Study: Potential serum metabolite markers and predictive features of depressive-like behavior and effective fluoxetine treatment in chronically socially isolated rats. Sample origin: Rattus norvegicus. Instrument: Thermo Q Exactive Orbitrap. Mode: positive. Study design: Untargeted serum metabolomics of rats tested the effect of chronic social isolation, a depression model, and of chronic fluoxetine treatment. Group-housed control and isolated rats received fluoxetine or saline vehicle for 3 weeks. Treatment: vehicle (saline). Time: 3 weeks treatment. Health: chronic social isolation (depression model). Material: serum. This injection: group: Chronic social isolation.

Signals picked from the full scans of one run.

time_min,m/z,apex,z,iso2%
14.74,177.0463,2.9e4,-,-
14.74,256.0906,2.3e4,-,-
14.79,198.1234,9.9e5,-,-
14.79,220.1052,4.0e5,-,-
14.79,154.1336,2.9e5,-,-
14.79,260.1598,2.2e5,1,-
14.79,124.0585,4.6e4,-,-
14.79,126.0911,2.7e4,-,-
14.79,85.0395,2.6e4,-,-
14.79,122.0598,2.4e4,-,-
14.79,182.0809,2.4e4,-,-
14.79,100.0789,2.4e4,-,-
14.79,201.1019,2.3e4,-,-
14.79,145.0970,2.0e4,-,-
14.79,221.0917,1.9e4,-,-
14.85,266.1856,6.5e4,-,-
14.90,225.1316,1.8e5,-,-
14.90,204.1470,1.3e5,-,-
14.90,158.1285,1.1e5,-,-
14.96,84.0806,8.2e5,-,-
14.96,90.0912,7.2e5,-,-
14.96,123.0401,4.0e5,-,-
14.96,60.0446,2.8e5,-,-
14.96,173.0782,2.6e5,-,-
14.96,70.0651,2.3e5,-,-
14.96,884.7040,1.1e5,-,-
14.96,69.0447,1.1e5,-,-
14.96,884.4545,9.2e4,-,-
14.96,404.1737,7.3e4,-,-
14.96,229.0790,6.0e4,-,-
14.96,393.2965,5.7e4,-,-
14.96,133.0631,2.8e4,-,-
14.96,177.9958,2.4e4,-,-
15.01,217.1541,1.1e5,-,-
15.01,205.0411,2.6e4,-,-
15.01,211.0560,2.4e4,-,-
15.01,152.1068,2.2e4,-,-
15.07,94.5453,1.9e4,-,-
15.12,197.1030,4.2e5,-,-
15.12,114.0548,2.1e5,-,-
15.12,219.0848,1.4e5,-,-
15.12,211.1186,9.3e4,-,-
15.12,206.1140,7.5e4,-,-
15.12,170.0408,7.5e4,-,-
15.12,110.0711,7.0e4,-,-
15.12,247.1394,6.3e4,-,-
15.12,100.0784,5.2e4,-,-
15.12,152.0816,3.1e4,-,-
15.12,195.9932,2.5e4,-,-
15.12,75.0633,2.3e4,-,-
15.18,88.0755,1.0e6,-,-
15.18,61.0398,9.7e5,-,-
15.18,165.0507,8.4e5,1,14
15.18,192.0615,5.5e5,1,14
15.18,101.0789,5.2e5,-,-
15.18,130.1588,5.1e5,-,-
15.18,84.0573,4.3e5,-,-
15.18,123.0401,4.2e5,1,14
15.18,120.0653,3.0e5,-,-
15.18,152.0358,2.9e5,1,6
15.18,104.0704,2.9e5,-,-
15.18,276.1547,2.1e5,-,-
15.18,180.0863,1.4e5,-,-
15.18,128.1068,1.2e5,-,-
15.18,223.9880,9.8e4,-,-
15.18,240.1056,9.5e4,-,-
15.18,100.0721,6.6e4,-,-
15.18,250.1771,5.1e4,-,-
15.18,169.0454,5.0e4,-,-
15.18,238.1088,4.9e4,-,-
15.18,114.5582,4.7e4,-,-
15.18,189.0462,4.4e4,-,-
15.18,141.0506,4.1e4,-,-
15.18,178.0859,3.4e4,-,-
15.18,238.1150,3.1e4,-,-
15.18,201.9906,3.0e4,-,-
15.18,228.0968,2.9e4,-,-
15.18,413.2650,2.8e4,-,-
15.18,247.1046,2.6e4,-,-
15.18,222.0218,2.5e4,-,-
15.18,178.9904,2.2e4,-,-
15.18,115.0945,2.1e4,-,-
15.18,116.0799,2.0e4,-,-
15.18,224.0649,1.9e4,-,-
15.23,225.1229,4.4e5,-,-
15.23,164.0666,3.6e5,1,13
15.23,219.1335,2.1e5,-,-
15.23,94.0450,1.5e5,-,-
15.23,317.1811,1.2e5,-,-
15.23,110.0080,1.0e5,-,-
15.23,288.1182,9.1e4,-,-
15.23,206.0771,8.1e4,-,-
15.23,240.1700,4.4e4,-,-
15.23,100.0726,4.4e4,-,-
15.23,124.0237,3.5e4,-,-
15.23,117.1020,3.1e4,-,-
15.23,184.0565,2.7e4,-,-
15.23,248.9827,2.6e4,-,-
15.23,265.0147,2.5e4,-,-
15.29,279.6855,2.2e5,2,-
15.29,216.1452,1.2e5,-,-
15.29,223.0744,1.2e5,-,-
15.29,124.0410,4.6e4,-,-
15.34,143.1177,4.5e5,-,-
15.34,196.1532,3.9e5,-,-
15.34,241.0306,3.1e5,-,-
15.34,249.0447,3.1e5,-,-
15.34,210.1209,2.4e5,-,-
15.34,245.0377,1.2e5,-,-
15.34,239.1384,1.0e5,-,-
15.34,285.1186,6.4e4,-,-
15.34,108.5762,5.5e4,-,-
15.34,170.1172,2.2e4,-,-
15.40,203.1388,1.3e5,-,-
15.40,151.0301,2.2e4,-,-
15.45,189.1343,1.1e6,-,-
15.45,244.1287,6.3e4,-,-
15.45,303.1653,4.0e4,-,-
15.45,232.1649,3.5e4,-,-
15.45,240.1007,3.4e4,-,-
15.45,128.0618,2.6e4,-,-
15.51,84.0806,7.6e5,-,-
15.51,130.1588,5.4e5,-,-
15.51,60.0446,2.3e5,-,-
15.51,168.0765,1.7e5,-,-
15.51,67.0417,1.5e5,-,-
15.51,259.1395,1.5e5,-,-
15.51,61.0286,1.5e5,-,-
15.51,260.1962,6.0e4,-,-
15.51,242.1022,2.5e4,-,-
15.51,147.1682,2.4e4,-,-
15.51,238.1150,2.3e4,-,-
15.51,413.2650,2.1e4,-,-
15.51,300.2011,1.9e4,-,-
15.56,288.2024,8.8e5,-,-
15.56,286.1754,1.6e5,1,-
15.56,202.1546,3.6e4,-,-
15.62,60.0559,3.3e5,-,-
15.62,189.0730,4.4e4,-,-
15.62,198.1234,2.3e4,-,-
15.62,346.2074,2.1e4,-,-
15.62,368.4240,2.1e4,-,-
15.62,277.2001,1.9e4,-,-
15.67,146.1649,2.4e5,-,-
15.67,304.1608,2.2e5,-,-
15.67,246.1443,1.9e5,-,-
15.67,112.1119,2.7e4,-,-
15.73,210.1208,1.4e5,-,-
15.73,230.2111,2.6e4,-,-
15.73,145.0969,2.1e4,-,-
15.78,104.0704,2.7e5,-,-
15.78,60.0446,2.0e5,-,-
15.78,170.1284,9.7e4,-,-
15.78,196.1052,8.1e4,-,-
15.78,227.0835,6.9e4,-,-
15.78,178.0706,5.6e4,-,-
15.78,171.1125,5.2e4,-,-
15.78,153.1019,4.8e4,-,-
15.78,190.1313,3.4e4,-,-
15.78,128.9505,3.2e4,-,-
15.78,83.0725,2.7e4,-,-
15.78,127.0725,2.5e4,-,-
15.78,238.0808,2.3e4,-,-
15.78,108.0572,2.0e4,-,-
15.84,203.1387,8.2e5,-,-
15.84,125.0150,4.9e5,-,-
15.84,127.0121,1.5e5,-,-
15.84,61.0286,1.4e5,-,-
15.84,164.9203,1.1e5,-,-
15.84,205.1543,8.4e4,-,-
15.84,232.1286,7.8e4,-,-
15.84,83.0803,6.1e4,-,-
15.84,171.1377,6.0e4,-,-
15.84,183.9648,4.7e4,-,-
15.84,163.0305,4.4e4,-,-
15.84,168.0652,3.9e4,-,-
15.84,140.1067,3.9e4,-,-
15.84,106.0861,2.5e4,-,-
15.84,122.0598,2.0e4,-,-
15.84,130.1225,1.8e4,-,-
15.89,224.0832,1.7e6,-,-
15.89,205.1178,2.2e5,-,-
15.89,204.1339,1.8e5,-,-
15.89,109.0759,1.7e5,-,-
15.89,171.0896,1.5e5,-,-
15.89,256.2992,1.2e5,-,-
15.89,272.1599,9.6e4,-,-
15.89,126.1024,8.6e4,-,-
15.89,142.9383,6.0e4,-,-
15.89,273.0401,4.4e4,-,-
15.89,211.1160,4.4e4,-,-
15.89,150.0548,4.0e4,-,-
15.89,256.0907,3.0e4,-,-
15.89,206.0726,2.7e4,-,-
15.89,388.3411,2.0e4,-,-
15.89,152.9946,1.9e4,-,-
15.94,132.1017,1.5e6,-,-
15.94,192.0740,4.0e5,-,-
15.94,276.1547,3.4e5,-,-
15.94,119.1177,9.4e4,-,-
15.94,214.0559,8.7e4,-,-
15.94,144.1128,5.8e4,-,-
15.94,81.0426,4.2e4,-,-
15.94,113.9633,2.5e4,-,-
15.94,146.1173,2.3e4,-,-
16.00,84.0806,7.3e5,-,-
16.00,208.1804,2.1e5,-,-
16.00,256.1748,2.7e4,-,-
16.00,362.1799,2.5e4,-,-
16.00,62.0431,1.8e4,-,-
16.05,157.0731,2.6e5,-,-
16.05,93.0442,1.7e5,-,-
16.11,83.0518,8.2e4,-,-
16.11,355.0967,3.3e4,-,-
16.11,127.0499,3.3e4,-,-
16.11,130.0609,3.2e4,-,-
16.16,157.0735,1.5e6,1,-
16.16,164.0842,1.1e6,-,-
16.16,93.0445,8.8e5,-,-
16.16,187.0694,6.1e5,-,-
16.16,84.0572,5.2e5,-,-
16.16,164.0905,5.2e5,1,-
16.16,311.1450,4.8e5,-,-
16.16,111.0550,3.5e5,1,5
16.16,111.0681,3.5e5,-,-
16.16,112.0866,3.1e5,-,-
16.16,117.0755,2.7e5,-,-
16.16,333.1269,2.6e5,-,-
16.16,82.0519,2.1e5,-,-
16.16,320.1561,1.7e5,-,-
16.16,117.0818,1.6e5,-,-
16.16,138.0659,1.6e5,-,-
16.16,256.0006,1.5e5,-,-
16.16,139.0498,1.3e5,-,-
16.16,167.0919,1.0e5,-,-
16.16,342.1379,1.0e5,-,-
16.16,365.0646,9.5e4,-,-
16.16,139.0862,9.4e4,-,-
16.16,224.0512,7.9e4,-,-
16.16,134.0709,7.0e4,-,-
16.16,107.0602,6.9e4,-,-
16.16,100.0553,6.6e4,-,-
16.16,520.1336,5.2e4,-,-
16.16,99.0551,4.9e4,-,-
16.16,194.0322,4.7e4,-,-
16.16,215.1248,4.1e4,-,-
16.16,179.0552,4.0e4,-,-
16.16,182.0088,3.6e4,-,-
16.16,205.0410,3.3e4,-,-
16.16,564.0971,3.2e4,-,-
16.16,198.0039,3.0e4,-,-
16.16,235.0893,2.8e4,-,-
16.16,105.0446,2.6e4,-,-
16.16,228.0071,2.4e4,-,-
16.16,152.1069,2.3e4,-,-
16.16,121.0394,2.2e4,-,-
16.16,105.0698,2.1e4,-,-
16.16,149.0708,1.8e4,-,-
16.22,84.0805,8.3e5,-,-
16.22,200.0402,4.4e5,1,-
16.22,60.0445,2.7e5,-,-
16.22,82.0480,2.5e5,-,-
16.22,218.1493,1.2e5,-,-
16.22,238.1114,6.9e4,-,-
16.22,387.0459,5.6e4,-,-
16.22,377.0910,5.2e4,-,-
16.22,222.0854,4.4e4,-,-
16.22,355.1088,4.4e4,-,-
16.22,289.1496,4.2e4,-,-
16.22,298.1864,3.1e4,-,-
16.22,121.0645,2.7e4,-,-
16.22,158.1537,2.6e4,-,-
16.22,222.1485,2.5e4,-,-
16.22,226.1641,2.0e4,-,-
16.27,114.0660,7.8e5,-,-
16.27,125.0150,4.4e5,1,-
16.27,182.1395,9.2e4,-,-
16.27,156.0417,4.5e4,-,-
16.27,123.0912,4.1e4,-,-
16.27,148.0966,4.1e4,-,-
16.27,136.0867,3.2e4,-,-
16.27,221.0917,2.5e4,-,-
16.27,257.3026,2.2e4,-,-
16.33,132.1016,1.7e6,-,-
16.33,262.1390,4.1e4,-,-
16.33,187.1260,2.0e4,-,-
16.38,90.0547,1.3e6,-,-
16.38,88.0755,9.8e5,-,-
16.38,116.1068,9.5e4,-,-
16.38,260.1709,4.9e4,-,-
16.44,219.0823,1.6e5,-,-
16.44,130.1224,1.5e5,-,-
16.44,223.1435,1.2e5,-,-
16.44,160.0966,9.2e4,-,-
16.44,146.0598,4.6e4,-,-
16.44,253.1286,4.1e4,-,-
16.49,175.1110,1.3e6,-,-
16.49,359.2376,3.4e5,-,-
16.49,371.2113,3.4e5,-,-
16.49,175.1311,2.2e5,-,-
16.49,117.0737,1.7e5,-,-
16.49,122.0841,1.4e5,-,-
16.49,207.1085,1.2e5,-,-
16.49,275.0428,1.1e5,-,-
16.49,292.1967,8.3e4,-,-
16.49,91.0946,4.0e4,-,-
16.49,154.0496,3.3e4,-,-
16.49,318.1286,3.2e4,-,-
16.49,140.0815,2.6e4,-,-
16.49,75.0752,2.3e4,-,-
16.49,151.0863,2.2e4,-,-
16.49,150.0912,2.2e4,-,-
16.49,109.0713,2.1e4,-,-
16.49,277.2002,1.9e4,-,-
16.55,64.0159,1.0e6,-,-
16.55,84.0573,5.8e5,-,-
16.55,70.0651,5.0e5,1,-
16.55,184.1234,4.9e5,-,-
16.55,74.0599,4.4e5,-,-
16.55,114.1023,2.9e5,-,-
16.55,67.0417,2.3e5,-,-
16.55,157.1082,1.8e5,-,-
16.55,131.1289,1.5e5,-,-
16.55,138.1050,1.5e5,-,-
16.55,184.1292,1.4e5,-,-
16.55,179.0894,1.3e5,-,-
16.55,167.1037,1.2e5,-,-
16.55,545.3232,9.3e4,-,-
16.55,83.0519,8.1e4,-,-
16.55,403.1480,7.4e4,-,-
16.55,857.1245,7.3e4,-,-
16.55,180.0734,7.1e4,-,-
16.55,74.0231,5.9e4,-,-
16.55,213.0744,4.5e4,-,-
16.55,210.0571,3.1e4,-,-
16.55,154.0859,2.5e4,-,-
16.55,139.0975,2.5e4,-,-
16.55,151.0305,2.5e4,-,-
16.55,165.1118,2.4e4,-,-
16.55,160.1806,2.3e4,-,-
16.55,96.0573,2.2e4,-,-
16.55,210.1121,2.0e4,-,-
16.55,112.0392,1.8e4,-,-
16.55,117.1019,1.8e4,-,-
16.60,204.1338,2.9e5,-,-
16.60,252.1335,2.1e5,-,-
16.60,83.0687,6.0e4,-,-
16.60,299.1821,3.6e4,-,-
16.60,146.1172,3.5e4,-,-
16.60,241.0813,3.2e4,-,-
16.60,238.0825,2.4e4,-,-
16.60,100.0721,2.4e4,-,-
16.60,196.0035,2.2e4,-,-
16.60,166.1225,2.0e4,-,-
16.66,126.1023,7.4e5,-,-
16.66,153.0656,6.4e5,-,-
16.66,60.0558,3.4e5,-,-
16.66,171.0898,3.4e5,-,-
16.66,109.0758,2.6e5,-,-
16.66,125.0707,2.3e5,-,-
16.66,124.0866,1.8e5,-,-
16.66,213.1204,1.3e5,-,-
16.66,96.0678,8.3e4,-,-
16.66,83.0686,7.3e4,-,-
16.66,274.1867,7.3e4,-,-
16.66,192.0739,6.8e4,-,-
16.66,354.9309,2.3e4,-,-
16.71,214.6466,8.3e4,-,-
16.71,137.0706,2.1e4,-,-
16.77,302.1338,1.1e6,1,-
16.77,145.9851,2.7e4,-,-
16.82,209.1280,6.8e5,-,-
16.82,179.1281,6.5e5,2,-
16.82,221.1491,5.6e5,-,-
16.82,357.2486,4.5e5,1,-
16.82,242.6413,2.6e5,2,-
16.82,178.0583,5.0e4,-,-
16.88,147.1204,6.1e5,-,-
16.88,227.1133,3.7e5,-,-
16.88,347.1367,2.3e5,-,-
16.88,147.1308,1.6e5,-,-
16.88,399.1433,1.4e5,-,-
16.88,369.1182,9.9e4,-,-
16.88,337.1703,8.3e4,-,-
16.88,242.0580,6.4e4,-,-
16.88,215.0872,6.0e4,-,-
16.88,138.0911,5.9e4,-,-
16.88,493.2414,5.2e4,-,-
16.88,786.5963,5.0e4,-,-
16.88,331.1640,4.3e4,-,-
16.88,811.5984,4.1e4,-,-
16.88,85.0766,3.6e4,-,-
16.88,212.0945,2.6e4,-,-
16.88,783.5687,1.9e4,-,-
16.93,148.1096,1.4e6,1,-
16.93,191.0763,1.2e6,1,-
16.93,293.2174,9.4e5,1,-
16.93,85.0840,6.2e5,-,-
16.93,169.0944,6.1e5,-,-
16.93,112.0755,5.4e5,-,-
